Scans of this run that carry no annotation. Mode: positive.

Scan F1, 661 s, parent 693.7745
216.9262 133
226.9532 237
648.1160 864
648.4515 999
648.7855 644
649.1174 335
649.4550 101
691.4700 310
691.8079 344
692.1401 236

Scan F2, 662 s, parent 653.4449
158.9653 94
226.9550 314
337.1075 388
648.7853 114
649.1199 219
649.4520 274
649.7861 999
650.1205 593
650.4581 278
653.4435 419

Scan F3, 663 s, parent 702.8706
90.9773 74
158.9657 186
226.9537 999
362.9297 122
430.9183 85
648.1154 503
648.4485 393
648.7853 264
649.1258 87
649.4490 59

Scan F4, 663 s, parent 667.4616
226.9528 34
648.1139 975
648.4497 999
648.7849 542
649.1190 167
649.4526 37
667.4627 242

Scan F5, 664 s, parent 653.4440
158.9659 264
226.9536 281
337.1084 585
338.1129 127
649.1154 195
649.4515 275
649.7842 999
650.1229 606
650.4556 273
653.4437 572

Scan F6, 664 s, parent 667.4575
226.9530 35
648.1149 999
648.4495 938
648.7839 562
649.1167 183
649.4531 45
667.4611 468

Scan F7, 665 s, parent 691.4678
226.9529 377
648.1155 886
648.4483 999
648.7845 640
649.1165 213
666.7886 229
667.1213 203
667.4639 346
667.7958 307
691.4673 512

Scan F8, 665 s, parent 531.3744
90.9774 996
129.9886 410
158.9678 851
226.9524 999
529.3192 253
529.3808 592

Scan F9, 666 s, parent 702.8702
90.9765 72
158.9657 273
226.9533 999
227.9569 34
294.9425 45
362.9289 143
648.1144 286
648.4479 220
648.7814 148
649.1130 64

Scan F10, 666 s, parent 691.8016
226.9523 378
648.1151 999
648.4485 954
648.7860 569
666.7885 383
667.1235 352
667.4604 739
667.7961 765
668.1320 405
691.8018 500

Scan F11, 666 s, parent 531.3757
90.9781 910
129.9854 320
135.0023 210
158.9660 999
226.9517 779
393.2938 207
529.3759 509

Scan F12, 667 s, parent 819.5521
158.9655 31
216.9237 59
226.9525 148
785.4917 63
785.5605 957
786.0604 999
786.5629 457
787.0630 201
787.5698 70

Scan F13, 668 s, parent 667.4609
226.9541 23
648.1161 332
648.4502 308
648.7847 182
649.1198 59
649.4534 15
667.4622 999

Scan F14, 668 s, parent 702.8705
90.9784 66
158.9665 226
226.9538 999
294.9427 51
362.9316 121
430.9155 56
648.1130 122
648.4492 124
648.7852 116
649.1219 50

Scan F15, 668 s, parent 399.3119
85.9995 38
90.9768 38
129.9883 186
158.9675 45
396.4606 132
397.2972 36
397.3345 36
397.4644 63
399.3127 999

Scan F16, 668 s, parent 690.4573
226.9536 183
648.1144 270
648.4505 266
648.7837 114
666.7925 217
667.1241 257
667.4636 999
667.7961 914
668.1312 635
668.4671 274

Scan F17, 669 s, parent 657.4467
226.9539 92
317.1783 128
409.2713 56
438.2893 88
467.3021 45
496.3346 42
642.1166 49
642.4484 54
654.5370 91
657.4469 999

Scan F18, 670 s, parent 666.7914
158.9639 22
226.9530 60
467.3175 21
648.1147 314
648.4495 247
648.7830 96
649.1183 32
663.4701 38
664.4710 35
666.7901 999

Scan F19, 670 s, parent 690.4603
226.9539 137
648.1120 75
648.4489 83
666.7892 210
667.1253 202
667.4625 971
667.7970 999
668.1312 641
668.4658 320
668.7968 101

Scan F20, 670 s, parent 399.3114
90.9773 71
129.9893 194
158.9641 45
396.4579 99
397.4648 71
399.3137 999

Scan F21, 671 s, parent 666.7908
158.9646 35
226.9523 55
621.4230 24
648.1158 168
648.4493 138
648.7826 67
649.1172 24
663.4720 41
664.4727 31
666.7900 999

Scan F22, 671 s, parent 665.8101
158.9655 305
226.9537 684
380.2489 308
389.2556 295
447.2944 329
467.3162 458
505.3401 323
648.1152 999
648.4467 637
663.4714 940

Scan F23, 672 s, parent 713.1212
226.9544 167
667.4618 966
667.7969 999
668.1309 632
668.4648 337
668.8025 128
710.4810 145
710.8160 294
711.1515 307
711.4886 235

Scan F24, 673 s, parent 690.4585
226.9534 51
666.7889 67
667.1220 46
667.4614 850
667.7967 999
668.1309 655
668.4641 297
668.7990 96
669.1314 32

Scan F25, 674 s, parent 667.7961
665.5349 5
667.7960 999

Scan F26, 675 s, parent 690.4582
667.1242 39
667.4623 871
667.7962 999
668.1308 638
668.4646 282
668.7985 112

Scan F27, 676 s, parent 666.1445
226.9536 747
409.2739 999
438.2910 814
447.2955 735
467.3122 841
496.3329 647
505.3390 867
563.3784 703
621.4245 964
663.4724 732

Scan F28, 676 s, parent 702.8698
90.9771 50
158.9655 212
226.9535 999
294.9436 59
362.9308 129
430.9189 54
667.4644 117
667.7933 129
668.1373 125
701.1368 43

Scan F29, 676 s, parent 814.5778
158.9650 14
173.1546 8
226.9525 18
265.9644 5
811.6036 5
814.5799 999

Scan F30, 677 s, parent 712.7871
226.9532 42
667.4616 835
667.7968 999
668.1299 631
668.4667 264
668.7943 81
710.1440 53
710.4791 46
710.8154 266
711.1511 263

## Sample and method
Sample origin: Homo sapiens
MS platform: impact
Sample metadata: extract: methanol-water (1:1); method: C18 reverse phase, positive ESI, Bruker Maxis Impact; clinical group: healthy; material: feces
Project: SEED Grants - - Fecal
Repository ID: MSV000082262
